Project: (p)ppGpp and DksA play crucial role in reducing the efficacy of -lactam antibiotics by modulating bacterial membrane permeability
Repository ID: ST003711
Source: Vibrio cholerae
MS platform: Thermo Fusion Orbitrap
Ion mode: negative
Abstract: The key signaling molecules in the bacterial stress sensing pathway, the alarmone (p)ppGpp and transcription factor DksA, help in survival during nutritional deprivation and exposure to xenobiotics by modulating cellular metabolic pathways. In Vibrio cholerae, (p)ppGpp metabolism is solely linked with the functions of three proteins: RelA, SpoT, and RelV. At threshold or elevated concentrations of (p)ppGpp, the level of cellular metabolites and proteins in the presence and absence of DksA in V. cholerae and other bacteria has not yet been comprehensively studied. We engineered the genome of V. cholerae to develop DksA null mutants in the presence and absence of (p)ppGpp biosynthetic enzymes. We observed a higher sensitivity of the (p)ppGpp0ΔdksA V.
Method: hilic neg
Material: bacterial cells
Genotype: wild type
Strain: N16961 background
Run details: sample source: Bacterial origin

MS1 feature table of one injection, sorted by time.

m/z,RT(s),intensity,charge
125.899,3,1.9e4,-
305.082,7,2.3e4,-
213.880,7,1.3e4,-
195.811,7,7.9e3,-
164.836,8,4.4e4,-
259.816,8,9.5e3,-
160.844,8,7.9e3,-
213.056,10,1.8e4,-
158.847,10,1.1e4,-
414.850,10,5.3e3,-
232.976,16,3.6e4,-
218.960,16,7.1e3,-
184.886,16,6.6e3,-
166.836,16,5.5e3,-
590.566,17,6.2e3,-
442.700,17,5.4e3,-
220.853,19,1.3e4,-
222.850,19,8.9e3,-
343.000,19,6.9e3,-
522.667,23,6.9e3,-
416.659,23,6.2e3,-
442.908,23,4.9e3,-
161.842,24,6.4e3,-
70.946,24,5.0e3,-
372.690,26,5.9e3,-
232.925,26,5.3e3,-
598.597,28,6.2e3,-
182.834,30,3.3e4,-
578.587,30,5.5e3,-
452.729,30,5.2e3,-
502.618,31,6.1e3,-
200.174,31,5.0e3,-
127.015,31,4.9e3,-
294.835,33,6.1e3,-
453.229,33,5.9e3,-
88.040,33,5.0e3,-
165.022,33,5.0e3,-
562.484,35,5.9e3,-
122.926,35,5.3e3,-
746.344,35,4.9e3,-
145.087,37,5.4e3,-
536.527,37,5.4e3,-
838.247,39,6.0e3,-
680.428,39,5.8e3,-
462.591,39,5.6e3,-
159.102,39,5.4e3,-
426.687,39,5.1e3,-
976.129,40,5.8e3,-
155.002,42,4.6e4,-
678.431,42,5.6e3,-
498.662,42,5.5e3,-
160.911,44,6.9e3,-
774.297,44,6.5e3,-
696.373,44,5.6e3,-
85.999,44,5.2e3,-
588.568,46,6.2e3,-
238.994,46,4.9e3,-
516.633,47,7.8e3,-
194.906,47,7.8e3,-
765.312,47,5.4e3,-
438.706,47,5.1e3,-
121.039,47,5.0e3,-
117.929,49,1.6e4,-
114.934,49,5.1e3,-
118.918,49,5.0e3,-
349.109,53,4.7e4,-
661.439,53,3.6e4,-
489.277,53,2.5e4,-
433.215,53,2.0e4,-
341.179,53,1.9e4,-
327.164,53,1.1e4,-
685.482,54,4.7e4,-
437.177,54,4.5e4,-
672.456,54,4.4e4,2
279.164,54,2.8e4,-
367.231,54,2.1e4,-
685.464,54,1.5e4,2
337.184,56,4.7e4,-
266.148,56,4.3e4,-
404.219,56,3.9e4,1
730.503,56,2.0e4,-
699.479,56,2.0e4,2
249.150,56,1.9e4,-
756.519,56,1.3e4,-
843.480,58,3.6e4,1
281.213,58,3.1e4,-
743.488,58,2.9e4,-
803.448,58,2.5e4,-
339.254,58,2.4e4,-
689.440,60,4.5e4,-
761.497,60,3.6e4,-
845.658,60,2.6e4,-
660.957,60,1.6e4,-
829.463,60,1.4e4,-
487.065,62,3.2e4,-
269.131,62,2.8e4,-
277.145,62,1.3e4,-
643.435,63,4.1e4,-
327.254,63,3.9e4,-
383.353,63,3.0e4,-
